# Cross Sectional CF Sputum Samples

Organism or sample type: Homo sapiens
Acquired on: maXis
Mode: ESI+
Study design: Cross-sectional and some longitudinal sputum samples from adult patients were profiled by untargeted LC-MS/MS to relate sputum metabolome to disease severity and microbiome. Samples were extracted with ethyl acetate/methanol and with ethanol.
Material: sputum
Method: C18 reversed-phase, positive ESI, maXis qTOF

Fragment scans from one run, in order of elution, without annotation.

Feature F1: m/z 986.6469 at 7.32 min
[95.086, 1238], [134.020, 1214], [168.956, 1214], [237.025, 1571], [322.264, 1310], [341.303, 2786], [367.325, 1214], [369.180, 1238], [461.279, 1238], [464.312, 2333], [482.236, 1428], [482.320, 10000], [483.324, 2595], [504.302, 4167], [506.311, 1500], [510.257, 1643], [528.294, 1428], [548.315, 1214], [549.308, 2452], [602.139, 1214], [606.283, 1262], [645.286, 1476], [646.286, 1190], [741.369, 1333], [790.225, 1238], [849.522, 1262], [924.030, 1262], [979.776, 1714]

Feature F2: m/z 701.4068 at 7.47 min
[85.031, 853], [112.054, 701], [121.101, 666], [123.977, 677], [142.094, 713], [153.054, 771], [153.127, 1296], [183.992, 1075], [184.073, 10000], [185.079, 759], [201.081, 818], [211.127, 1157], [240.167, 1145], [315.103, 1927], [337.271, 1344], [339.291, 724], [358.186, 724], [364.261, 1039], [409.131, 759], [409.289, 2698], [440.149, 677], [461.321, 689], [503.242, 2349], [555.345, 1647], [556.344, 1039], [595.382, 795], [634.039, 759], [701.407, 8203]

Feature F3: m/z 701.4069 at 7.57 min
[85.026, 615], [93.875, 634], [108.085, 767], [124.004, 615], [124.998, 596], [125.022, 615], [131.073, 681], [142.832, 577], [157.047, 587], [176.068, 615], [177.159, 672], [184.073, 10000], [185.073, 1060], [188.034, 624], [233.024, 558], [273.979, 558], [294.313, 568], [315.102, 795], [337.273, 814], [364.254, 1069], [409.168, 729], [409.293, 729], [431.224, 615], [503.236, 776], [510.292, 615], [559.507, 587], [669.305, 662], [701.407, 3264]

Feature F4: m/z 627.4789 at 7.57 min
[125.022, 1000], [167.981, 1130], [257.018, 1022], [278.081, 1108], [302.140, 1196], [324.172, 1108], [324.219, 1022], [324.248, 1326], [324.914, 1935], [325.235, 10000], [326.238, 1500], [327.234, 1065], [331.222, 978], [337.109, 1174], [338.103, 978], [355.280, 956], [360.156, 1348], [387.323, 1108], [395.250, 1000], [441.338, 1000], [448.159, 1239], [449.241, 1239], [449.317, 1000], [461.211, 1065], [479.240, 956], [510.357, 1087], [511.303, 1326], [567.112, 1044]

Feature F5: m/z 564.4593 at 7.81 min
[87.098, 1245], [88.077, 1396], [89.076, 1094], [125.093, 1151], [128.044, 1226], [133.104, 1132], [151.110, 1377], [155.072, 1302], [158.069, 1207], [161.088, 1132], [221.120, 1000], [234.093, 981], [258.290, 1000], [262.248, 1094], [265.142, 1019], [270.275, 10000], [277.166, 1321], [321.206, 2095], [321.250, 1189], [361.194, 1057], [367.104, 1019], [381.254, 1094], [382.260, 1170], [448.251, 1094], [509.318, 981], [517.226, 1000], [546.429, 981], [564.459, 9790]

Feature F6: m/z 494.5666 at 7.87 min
[98.987, 1344], [109.067, 1201], [117.051, 1183], [140.068, 1792], [140.141, 1039], [141.068, 1093], [142.939, 914], [168.032, 1129], [168.083, 1488], [177.066, 1237], [181.083, 1003], [181.102, 950], [184.076, 1075], [197.059, 986], [241.113, 1075], [242.292, 1219], [244.309, 986], [269.303, 968], [270.317, 2240], [314.305, 1147], [327.107, 1129], [357.159, 1165], [410.230, 1219], [461.202, 950], [473.073, 1165], [478.954, 1057], [492.267, 1039], [494.562, 10000]

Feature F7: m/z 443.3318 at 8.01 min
[93.086, 1256], [135.004, 781], [149.129, 951], [172.094, 594], [177.042, 696], [181.061, 475], [184.980, 1171], [190.076, 594], [230.092, 900], [312.271, 713], [341.209, 560], [342.186, 815], [342.253, 1121], [343.162, 492], [361.198, 407], [371.160, 798], [377.232, 611], [378.276, 900], [389.257, 815], [443.334, 10000]

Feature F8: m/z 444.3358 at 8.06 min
[98.983, 1865], [128.045, 2826], [133.062, 2713], [135.003, 2713], [146.089, 4126], [155.013, 2995], [158.968, 2768], [171.138, 1752], [186.163, 2375], [193.050, 2656], [210.837, 1526], [300.125, 3277], [315.099, 1300], [350.783, 3222], [385.178, 2544], [401.089, 1582], [442.237, 2091], [442.404, 3957], [444.335, 10000]

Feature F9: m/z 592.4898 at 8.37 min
[60.077, 1121], [88.075, 1406], [101.076, 1370], [104.101, 1068], [113.058, 1263], [163.151, 997], [176.070, 925], [176.926, 925], [179.069, 943], [190.076, 1388], [238.098, 1157], [248.137, 1032], [265.105, 925], [272.303, 943], [277.147, 1068], [298.310, 2598], [299.309, 1442], [313.277, 1192], [321.208, 2189], [327.225, 1282], [364.249, 961], [429.253, 1014], [462.522, 1050], [467.168, 1103], [515.384, 1085], [574.468, 997], [590.266, 943], [592.489, 10000]

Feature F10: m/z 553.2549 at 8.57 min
[80.947, 820], [89.070, 723], [92.056, 932], [98.917, 807], [104.105, 793], [110.072, 820], [120.089, 904], [132.996, 974], [136.093, 723], [145.101, 737], [152.040, 682], [155.013, 709], [156.857, 779], [221.138, 682], [223.019, 932], [235.949, 668], [247.927, 654], [250.117, 723], [274.980, 834], [284.180, 779], [349.207, 723], [368.237, 668], [403.166, 695], [419.182, 1085], [437.413, 654], [465.275, 654], [470.263, 793], [553.255, 10000]

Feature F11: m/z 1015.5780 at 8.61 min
[375.278, 870], [376.319, 2069], [377.315, 1426], [379.112, 1044], [379.277, 6172], [380.200, 922], [380.243, 956], [380.291, 1061], [506.724, 905], [523.208, 817], [658.885, 817], [659.290, 10000], [660.283, 5737], [661.278, 1757], [676.799, 1009], [677.299, 905], [679.309, 835], [695.464, 905], [700.328, 1809], [733.568, 835], [754.521, 991], [755.565, 939], [809.608, 1148], [813.541, 922], [832.543, 1061], [832.584, 1078], [848.554, 1009], [877.679, 870]

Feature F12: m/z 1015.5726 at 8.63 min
[287.083, 754], [335.097, 754], [342.047, 754], [366.133, 920], [377.288, 950], [377.323, 1086], [379.022, 814], [379.276, 3621], [380.277, 935], [381.253, 845], [523.248, 829], [598.296, 1011], [599.507, 724], [646.988, 754], [659.288, 10000], [660.135, 800], [660.296, 4856], [661.294, 1041], [678.309, 860], [721.503, 935], [732.550, 754], [738.535, 724], [742.110, 724], [761.344, 875], [780.499, 754], [790.567, 920], [818.622, 920], [999.536, 739]

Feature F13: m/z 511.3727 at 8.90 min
[96.077, 1418], [106.067, 1329], [113.934, 1689], [119.049, 1306], [119.066, 1735], [121.064, 1442], [146.062, 1329], [147.121, 1442], [148.119, 1666], [151.012, 1914], [158.104, 1442], [168.037, 3242], [168.104, 1487], [174.127, 3154], [175.107, 1464], [197.112, 1306], [202.123, 8154], [203.127, 1373], [220.135, 3108], [230.117, 4392], [248.127, 10000], [249.121, 1959], [266.139, 3918], [267.146, 1621], [304.189, 1464], [322.203, 2004], [508.580, 1509], [509.574, 2388]

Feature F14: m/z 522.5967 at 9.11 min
[61.887, 703], [80.951, 1183], [96.068, 1080], [97.076, 1235], [135.013, 1201], [138.055, 875], [158.963, 995], [163.004, 892], [167.039, 772], [176.068, 978], [184.071, 2007], [198.015, 686], [240.031, 737], [241.163, 1046], [270.973, 823], [271.242, 703], [272.054, 755], [282.324, 995], [333.204, 909], [335.148, 978], [382.308, 875], [426.223, 961], [449.815, 840], [478.333, 823], [488.763, 1115], [519.441, 686], [520.594, 1338], [522.594, 10000]

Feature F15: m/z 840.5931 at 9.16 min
[112.125, 1488], [121.095, 1462], [146.978, 5220], [184.073, 5718], [208.885, 1854], [271.042, 1646], [307.269, 1462], [331.172, 1462], [339.277, 1488], [413.260, 1749], [417.408, 1436], [441.335, 1462], [461.134, 1827], [495.210, 1541], [642.452, 1619], [657.519, 1515], [720.464, 1436], [774.595, 1515], [780.555, 10000], [781.546, 3994], [782.552, 2769], [783.516, 3682], [783.569, 2769], [784.551, 1541], [785.583, 1724], [836.599, 1671], [838.527, 2297], [840.589, 2063]

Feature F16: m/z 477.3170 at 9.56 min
[125.059, 1007], [135.111, 774], [150.017, 803], [153.053, 5986], [154.051, 671], [167.067, 686], [176.070, 730], [184.137, 701], [215.026, 789], [223.055, 817], [233.161, 745], [235.061, 701], [235.119, 803], [244.257, 789], [251.042, 701], [253.063, 949], [261.261, 745], [290.255, 686], [306.217, 686], [338.102, 964], [362.226, 774], [365.196, 4292], [366.199, 2350], [367.196, 701], [410.337, 730], [420.211, 686], [459.189, 730], [477.316, 10000]

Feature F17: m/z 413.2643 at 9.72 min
[66.949, 764], [71.904, 556], [85.104, 530], [91.055, 737], [165.142, 764], [171.003, 1320], [173.007, 970], [174.052, 608], [189.017, 3184], [189.842, 841], [190.017, 1229], [203.019, 673], [230.044, 634], [247.100, 647], [280.818, 737], [293.262, 737], [301.138, 10000], [302.136, 1772], [303.353, 530], [312.875, 634], [314.308, 647], [319.151, 608], [395.964, 582], [410.413, 634], [410.474, 1113], [411.353, 750], [411.460, 660], [413.261, 6587]

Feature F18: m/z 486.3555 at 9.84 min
[109.073, 537], [149.055, 527], [177.959, 612], [181.118, 687], [184.887, 537], [195.058, 593], [209.081, 537], [254.202, 584], [255.081, 546], [258.291, 687], [262.105, 1798], [265.060, 555], [265.112, 631], [274.760, 527], [284.838, 518], [287.201, 612], [310.336, 537], [321.116, 555], [374.228, 3616], [375.234, 2354], [377.192, 678], [381.275, 555], [429.348, 555], [441.214, 565], [465.533, 659], [466.524, 574], [484.332, 555], [486.355, 10000]

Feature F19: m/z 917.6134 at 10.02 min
[188.132, 957], [415.171, 5557], [416.178, 2100], [417.177, 986], [471.238, 10000], [472.238, 3101], [527.297, 5430], [527.399, 1057], [528.298, 4087], [563.219, 1129], [564.232, 1014], [581.240, 6543], [582.245, 1458], [583.366, 1528], [584.357, 1714], [619.289, 2385], [620.293, 1028], [637.298, 2343], [638.303, 1500], [639.427, 1714], [675.356, 1100], [676.352, 1515], [693.364, 2072], [694.374, 1200], [731.413, 2029], [750.433, 1171], [751.420, 1257], [792.582, 1086]

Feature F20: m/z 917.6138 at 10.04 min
[259.168, 1466], [260.170, 1589], [415.172, 6572], [416.175, 3550], [417.191, 1589], [471.240, 5493], [472.238, 1852], [527.301, 10000], [528.298, 3596], [563.232, 2947], [564.229, 1528], [581.232, 3889], [582.239, 2330], [583.254, 1450], [619.291, 1589], [620.300, 1914], [637.300, 4646], [638.302, 2515], [639.420, 1945], [640.450, 1373], [675.352, 1744], [676.360, 2607], [677.351, 1836], [693.362, 2207], [694.365, 2607], [731.418, 1666], [733.408, 1497], [749.412, 1250]

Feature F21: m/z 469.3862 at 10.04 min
[135.003, 495], [159.119, 467], [162.048, 327], [176.070, 448], [215.225, 476], [217.083, 383], [230.216, 317], [255.236, 523], [256.266, 457], [301.246, 645], [326.148, 486], [343.781, 317], [345.157, 514], [348.181, 411], [352.027, 345], [367.223, 504], [384.226, 224], [395.282, 402], [405.100, 607], [451.258, 495], [462.390, 429], [466.400, 392], [466.497, 1186], [467.203, 336], [467.345, 467], [467.498, 1223], [469.385, 10000]

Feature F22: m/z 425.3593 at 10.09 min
[106.063, 471], [133.058, 492], [136.111, 837], [143.051, 607], [158.155, 503], [172.083, 639], [173.076, 628], [176.144, 544], [184.887, 482], [185.015, 534], [190.010, 513], [214.185, 806], [215.152, 419], [236.062, 607], [242.847, 408], [245.853, 524], [255.226, 555], [257.120, 492], [286.218, 607], [299.052, 586], [323.024, 398], [324.054, 544], [367.207, 356], [370.326, 555], [388.924, 429], [402.009, 314], [407.288, 544], [425.360, 10000]

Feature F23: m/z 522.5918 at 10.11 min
[87.972, 661], [135.007, 756], [151.012, 609], [185.134, 734], [186.893, 588], [190.098, 588], [209.126, 630], [215.216, 619], [226.940, 577], [239.231, 745], [250.147, 1154], [254.144, 714], [269.848, 682], [270.285, 966], [278.141, 1573], [282.173, 651], [296.335, 577], [311.303, 609], [316.010, 588], [322.188, 651], [329.181, 619], [383.128, 671], [409.268, 651], [466.953, 588], [519.381, 588], [520.434, 703], [520.584, 1931], [522.593, 10000]

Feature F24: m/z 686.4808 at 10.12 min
[90.977, 806], [133.085, 1284], [159.080, 894], [164.920, 844], [184.073, 2115], [187.071, 1940], [189.101, 957], [205.085, 3123], [216.074, 856], [233.081, 2167], [234.092, 856], [234.151, 1058], [244.132, 919], [251.090, 10000], [252.096, 1121], [269.103, 6021], [270.101, 1650], [279.152, 856], [281.142, 793], [287.211, 919], [308.149, 1234], [325.160, 3301], [326.166, 1058], [326.194, 806], [383.241, 844], [516.382, 806], [530.352, 793], [631.408, 1096]

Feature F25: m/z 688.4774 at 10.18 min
[126.051, 1232], [127.071, 1377], [184.073, 4294], [184.116, 1196], [187.075, 2065], [205.082, 1522], [233.081, 2336], [235.080, 1287], [244.132, 1305], [251.092, 2517], [260.185, 1177], [269.102, 7012], [270.106, 2355], [279.179, 1305], [290.160, 1431], [307.149, 1287], [308.151, 1340], [322.128, 1305], [324.140, 1268], [325.166, 3225], [405.216, 1196], [518.330, 1431], [628.452, 2373], [629.446, 2373], [631.413, 2047], [632.432, 1395], [686.470, 2301], [688.471, 10000]

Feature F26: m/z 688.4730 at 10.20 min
[88.047, 973], [89.057, 917], [115.890, 917], [159.081, 959], [168.047, 1002], [184.072, 2764], [190.021, 1086], [205.092, 1016], [210.921, 1086], [233.077, 1396], [234.142, 1566], [251.091, 3062], [253.105, 1185], [269.101, 3640], [307.143, 1552], [308.056, 1044], [308.152, 2412], [325.160, 1340], [387.318, 1002], [459.325, 931], [485.323, 1002], [580.338, 931], [628.448, 1608], [629.450, 1086], [631.424, 1213], [632.435, 1227], [686.455, 1410], [688.473, 10000]

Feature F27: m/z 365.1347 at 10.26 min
[54.960, 9849], [54.970, 6211], [80.948, 8032], [96.077, 6665], [137.094, 8486], [147.076, 6362], [163.044, 6816], [169.072, 8335], [184.886, 7881], [203.127, 8940], [213.147, 7422], [221.109, 5757], [223.120, 5757], [225.070, 6060], [226.952, 7271], [256.266, 10000], [282.143, 6514], [294.129, 5151], [306.165, 7119], [309.167, 10000], [326.115, 6362]

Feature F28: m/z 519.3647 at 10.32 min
[102.090, 743], [114.096, 1013], [125.060, 679], [134.853, 795], [135.005, 769], [143.106, 718], [171.909, 705], [182.050, 718], [190.022, 1089], [213.115, 807], [232.054, 756], [250.136, 795], [264.914, 731], [270.274, 948], [271.185, 756], [295.111, 2603], [302.825, 679], [311.900, 782], [347.221, 756], [407.238, 3911], [408.241, 1038], [409.243, 692], [419.319, 769], [446.348, 743], [463.318, 795], [473.221, 731], [517.250, 756], [519.365, 10000]

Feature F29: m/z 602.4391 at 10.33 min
[87.000, 1302], [133.071, 2146], [151.077, 1514], [161.062, 2241], [179.069, 2280], [190.060, 1265], [203.037, 1322], [207.063, 1743], [217.086, 1245], [225.076, 10000], [226.073, 1763], [227.077, 1877], [269.872, 1417], [281.134, 2471], [282.130, 2050], [284.811, 1801], [321.124, 1571], [337.203, 1552], [433.253, 1877], [433.284, 1456], [488.305, 1265], [490.313, 2107], [491.320, 1801], [493.275, 2625], [545.381, 3660], [558.536, 1915], [600.426, 2529], [602.442, 2932]

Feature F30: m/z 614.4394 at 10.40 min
[80.947, 836], [160.030, 627], [166.110, 700], [177.109, 762], [202.813, 774], [216.923, 750], [217.075, 639], [227.133, 750], [229.960, 676], [244.052, 639], [264.103, 750], [292.060, 651], [292.182, 627], [295.149, 798], [342.769, 651], [372.215, 700], [390.194, 1032], [390.255, 798], [444.020, 663], [445.815, 614], [446.962, 725], [454.012, 811], [502.109, 676], [502.313, 4802], [503.319, 934], [504.314, 663], [585.775, 737], [614.442, 10000]

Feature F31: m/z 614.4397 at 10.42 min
[105.071, 507], [135.010, 465], [159.061, 438], [186.889, 370], [188.979, 404], [205.144, 397], [207.162, 465], [239.097, 370], [242.843, 479], [250.140, 452], [267.139, 370], [279.230, 390], [283.271, 390], [285.013, 438], [295.129, 397], [365.139, 404], [372.173, 493], [372.247, 397], [374.828, 452], [390.190, 1212], [391.193, 520], [392.214, 486], [405.370, 431], [446.250, 527], [456.430, 452], [502.313, 2307], [503.314, 1157], [614.441, 10000]

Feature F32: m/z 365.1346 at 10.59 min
[140.895, 10000], [146.058, 8462], [158.966, 6460], [160.033, 7847], [176.081, 6616], [184.884, 6460], [195.091, 7231], [201.008, 5693], [203.088, 3538], [221.117, 7847], [226.949, 7539], [247.086, 6460], [248.993, 6460], [260.105, 5693], [263.160, 7231], [265.154, 6152], [282.310, 4153], [304.269, 6616], [305.157, 4307], [320.183, 6616], [322.349, 9385], [324.373, 4922], [345.238, 7690], [347.169, 5078], [349.209, 6001], [363.199, 6309], [363.241, 4460]

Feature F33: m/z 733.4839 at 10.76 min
[104.007, 1182], [106.961, 1204], [115.077, 1576], [117.092, 1204], [176.070, 1248], [184.071, 6016], [193.094, 1292], [226.951, 1422], [235.095, 1334], [237.074, 1554], [244.132, 1248], [255.090, 1226], [258.991, 1292], [297.098, 1947], [298.094, 1182], [308.074, 1466], [312.033, 1334], [338.073, 1400], [344.788, 1510], [353.165, 1510], [354.171, 1904], [476.330, 1334], [561.327, 1356], [562.336, 1378], [563.340, 1204], [566.189, 1292], [622.356, 1334], [733.487, 10000]

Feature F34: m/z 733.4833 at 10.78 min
[117.092, 1302], [119.084, 1434], [133.981, 1434], [184.073, 2207], [191.107, 1302], [216.920, 1611], [218.080, 1236], [233.075, 1501], [235.094, 2296], [266.857, 1302], [275.128, 1346], [279.082, 2781], [294.281, 1611], [297.096, 2340], [299.099, 1390], [337.101, 1390], [339.297, 2274], [342.771, 2119], [353.162, 1523], [412.862, 1281], [428.013, 1324], [561.333, 1412], [627.497, 1390], [673.460, 3953], [674.469, 2472], [675.476, 2539], [731.566, 2075], [733.484, 10000]

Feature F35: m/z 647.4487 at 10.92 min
[58.976, 536], [106.038, 608], [109.073, 536], [134.999, 670], [149.056, 635], [161.017, 617], [180.118, 688], [184.134, 733], [190.020, 563], [209.077, 608], [229.070, 2671], [232.916, 581], [246.936, 679], [253.073, 635], [254.075, 545], [286.140, 563], [295.890, 599], [326.934, 635], [344.777, 581], [361.224, 608], [387.236, 599], [423.199, 572], [461.238, 652], [535.324, 2010], [536.316, 1010], [591.431, 554], [645.547, 724], [647.451, 10000]

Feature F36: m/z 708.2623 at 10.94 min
[82.947, 743], [177.071, 706], [233.033, 731], [234.017, 865], [278.185, 865], [282.831, 706], [301.038, 877], [328.781, 767], [333.061, 1292], [342.908, 853], [364.986, 853], [371.237, 706], [379.874, 706], [415.141, 828], [419.107, 779], [435.110, 1437], [555.104, 718], [607.394, 804], [613.176, 914], [651.204, 1827], [667.236, 10000], [668.241, 3887], [669.227, 7017], [670.233, 2620], [671.225, 1583], [685.243, 914], [686.263, 1182], [708.253, 1035]

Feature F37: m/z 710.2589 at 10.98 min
[95.080, 1041], [124.081, 1059], [127.073, 1203], [147.005, 1005], [189.993, 1059], [216.926, 1203], [247.145, 1024], [279.066, 1221], [332.946, 988], [334.141, 1203], [344.725, 1167], [348.018, 1077], [399.935, 1185], [403.114, 1077], [417.103, 1274], [595.145, 1024], [607.377, 1777], [613.180, 1005], [648.425, 1167], [650.969, 1113], [651.207, 2118], [667.236, 10000], [668.243, 2764], [668.339, 1490], [669.232, 5439], [670.230, 3035], [685.243, 1687], [707.475, 1796]

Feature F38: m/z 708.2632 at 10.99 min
[142.939, 799], [184.073, 2039], [216.919, 854], [265.212, 868], [297.089, 785], [309.923, 812], [323.039, 854], [329.004, 978], [380.929, 799], [404.820, 992], [429.228, 923], [472.833, 923], [537.336, 826], [650.461, 799], [664.452, 937], [667.237, 10000], [667.734, 854], [668.240, 4875], [669.235, 4104], [670.235, 2369], [671.828, 881], [685.246, 1818], [686.273, 1364], [687.239, 826], [688.269, 1281], [706.181, 799], [706.530, 812], [708.262, 6597]

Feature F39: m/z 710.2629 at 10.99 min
[147.069, 994], [216.916, 782], [242.846, 1279], [298.976, 994], [317.043, 1292], [324.803, 907], [420.276, 833], [433.114, 1665], [451.334, 758], [479.072, 770], [495.285, 857], [540.828, 770], [607.395, 1615], [649.470, 795], [651.206, 1342], [652.218, 1702], [654.337, 845], [663.461, 1267], [664.444, 1056], [666.367, 770], [667.236, 10000], [668.238, 3552], [669.233, 4932], [670.234, 2732], [671.229, 1105], [685.247, 1565], [687.272, 919], [708.264, 1105]

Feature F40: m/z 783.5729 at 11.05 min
[95.042, 1243], [102.106, 1042], [109.100, 1152], [113.975, 1353], [124.088, 1956], [125.011, 1170], [146.986, 2798], [147.016, 1152], [162.046, 1188], [177.114, 1170], [184.072, 10000], [208.887, 1042], [216.926, 3621], [251.001, 1024], [256.830, 969], [278.914, 969], [289.169, 1097], [300.966, 1133], [311.882, 1078], [316.237, 1188], [321.152, 1042], [341.074, 951], [481.229, 1078], [506.349, 1024], [543.523, 1133], [557.393, 1005], [576.501, 969], [620.557, 1188]

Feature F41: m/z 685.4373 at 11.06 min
[87.045, 1162], [98.933, 1183], [109.102, 1473], [132.985, 1141], [158.963, 2117], [160.045, 1183], [162.049, 1349], [198.858, 2054], [206.985, 1141], [212.000, 2386], [216.925, 2158], [218.915, 1121], [231.107, 1141], [266.902, 1245], [274.948, 1515], [281.093, 1266], [286.915, 1224], [291.225, 1266], [315.958, 1162], [317.872, 1556], [321.277, 1183], [356.953, 1598], [375.941, 1204], [383.250, 1328], [522.384, 1287], [605.075, 1307], [617.466, 1183], [685.438, 10000]

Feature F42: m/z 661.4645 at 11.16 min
[134.020, 979], [167.038, 875], [181.011, 1053], [182.896, 861], [190.024, 861], [209.037, 861], [225.073, 1127], [226.085, 950], [227.018, 861], [227.075, 920], [227.199, 950], [243.084, 1053], [283.270, 1306], [296.886, 861], [323.267, 875], [331.092, 1009], [337.916, 950], [423.150, 831], [435.797, 964], [437.219, 1425], [459.155, 979], [464.345, 920], [495.257, 861], [495.293, 1425], [549.333, 2744], [550.339, 1232], [659.498, 1588], [661.465, 10000]

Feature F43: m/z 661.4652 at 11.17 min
[45.969, 481], [122.070, 381], [125.064, 481], [133.063, 435], [176.069, 421], [179.074, 388], [190.019, 394], [197.088, 468], [225.075, 1250], [253.948, 448], [260.940, 528], [291.927, 394], [310.256, 421], [391.257, 394], [398.931, 394], [437.216, 408], [534.419, 394], [549.335, 1170], [550.347, 842], [550.455, 401], [551.299, 481], [601.439, 488], [605.481, 454], [643.616, 475], [658.510, 468], [659.403, 388], [659.500, 501], [661.467, 10000]

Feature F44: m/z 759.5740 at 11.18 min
[64.004, 1119], [71.059, 911], [86.094, 925], [117.051, 985], [119.999, 941], [135.001, 925], [148.083, 881], [176.070, 1105], [182.047, 865], [184.073, 10000], [185.076, 1851], [186.077, 1015], [192.077, 1149], [206.890, 1030], [216.924, 1433], [226.951, 1179], [231.080, 911], [233.021, 851], [276.152, 1164], [288.909, 881], [298.822, 1119], [309.181, 881], [317.925, 895], [421.190, 941], [430.935, 985], [647.457, 1284], [648.437, 985], [759.574, 7896]

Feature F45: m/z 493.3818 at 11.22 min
[85.100, 4500], [87.978, 8999], [104.009, 4644], [147.010, 3286], [157.979, 3713], [159.008, 3428], [162.050, 3857], [163.003, 4143], [202.900, 6855], [233.026, 4072], [242.293, 6216], [242.848, 3286], [251.120, 3357], [252.884, 5142], [253.039, 3357], [255.048, 3787], [267.113, 4644], [270.145, 3286], [271.326, 3928], [278.130, 3428], [288.955, 4214], [302.284, 4143], [307.100, 3643], [309.191, 4285], [344.901, 3572], [358.204, 3999], [381.260, 10000], [493.378, 7500]

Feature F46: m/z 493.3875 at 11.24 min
[90.974, 5615], [104.005, 9121], [134.025, 5352], [141.021, 5264], [149.825, 4648], [151.010, 4211], [162.994, 4385], [182.149, 5791], [184.890, 6401], [208.882, 4736], [213.984, 6230], [215.091, 5352], [218.924, 4299], [223.124, 4824], [226.947, 4211], [236.234, 4561], [237.243, 4824], [240.272, 4648], [242.289, 4912], [256.259, 5000], [269.138, 10000], [336.931, 5176], [381.259, 7104], [393.182, 4912], [408.453, 5879], [413.300, 4211], [479.490, 4473], [493.387, 9736]

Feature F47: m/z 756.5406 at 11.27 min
[97.073, 1549], [165.069, 1189], [173.095, 1153], [181.046, 1927], [184.074, 3352], [207.069, 1279], [209.079, 1676], [212.154, 1171], [226.962, 1135], [231.217, 1081], [253.075, 1514], [254.075, 1333], [271.075, 1820], [285.836, 1117], [301.896, 1189], [313.029, 1099], [320.151, 2343], [321.873, 1460], [352.896, 1964], [361.270, 1207], [362.267, 1370], [378.096, 1135], [395.861, 1189], [485.097, 1225], [584.399, 1135], [644.426, 1460], [726.117, 1117], [756.541, 10000]

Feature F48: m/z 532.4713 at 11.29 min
[80.946, 2842], [90.976, 3315], [135.002, 3999], [158.962, 3210], [162.996, 6265], [167.046, 3315], [203.048, 2683], [226.947, 3052], [230.980, 2896], [236.243, 2842], [239.090, 2842], [261.850, 3105], [262.249, 2896], [284.808, 2683], [299.053, 10000], [299.093, 2737], [310.998, 3210], [311.139, 2737], [322.828, 3000], [332.023, 3315], [340.149, 2842], [361.977, 3264], [369.058, 2842], [403.007, 2896], [403.302, 3157], [416.045, 2896], [529.554, 2947], [532.464, 3843]

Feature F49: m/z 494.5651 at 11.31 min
[83.081, 875], [90.976, 1279], [105.011, 1077], [106.964, 825], [111.111, 892], [134.021, 1010], [184.888, 1346], [199.054, 1111], [206.890, 842], [221.926, 943], [229.071, 825], [230.989, 1128], [232.024, 791], [236.232, 1414], [242.852, 909], [243.286, 1027], [252.879, 2137], [264.261, 1094], [268.994, 791], [269.131, 1044], [298.976, 825], [299.086, 959], [329.207, 1128], [397.277, 859], [429.307, 1465], [430.312, 1128], [436.483, 1077], [494.565, 10000]

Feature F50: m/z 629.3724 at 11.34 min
[91.051, 994], [96.923, 761], [148.088, 851], [158.968, 723], [208.894, 671], [218.924, 864], [223.953, 787], [226.948, 864], [239.023, 981], [249.050, 761], [254.044, 710], [263.974, 710], [308.846, 774], [311.227, 891], [311.893, 710], [320.109, 774], [322.158, 658], [336.978, 761], [389.899, 1432], [440.223, 671], [496.271, 710], [497.274, 851], [498.285, 1161], [534.602, 735], [553.343, 671], [558.488, 1471], [626.594, 994], [629.373, 10000]

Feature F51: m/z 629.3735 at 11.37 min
[82.947, 1334], [106.964, 1122], [116.084, 1102], [132.994, 1334], [158.966, 1160], [174.859, 1373], [176.063, 1721], [189.072, 1160], [203.945, 1122], [208.880, 1160], [227.954, 1064], [236.155, 1219], [283.307, 1180], [326.878, 1064], [331.201, 1044], [337.114, 1625], [345.243, 1083], [351.965, 1006], [371.185, 1083], [441.208, 1025], [473.395, 1296], [482.534, 1277], [496.265, 1102], [497.276, 2012], [552.330, 1180], [558.491, 2302], [559.484, 1509], [629.374, 10000]
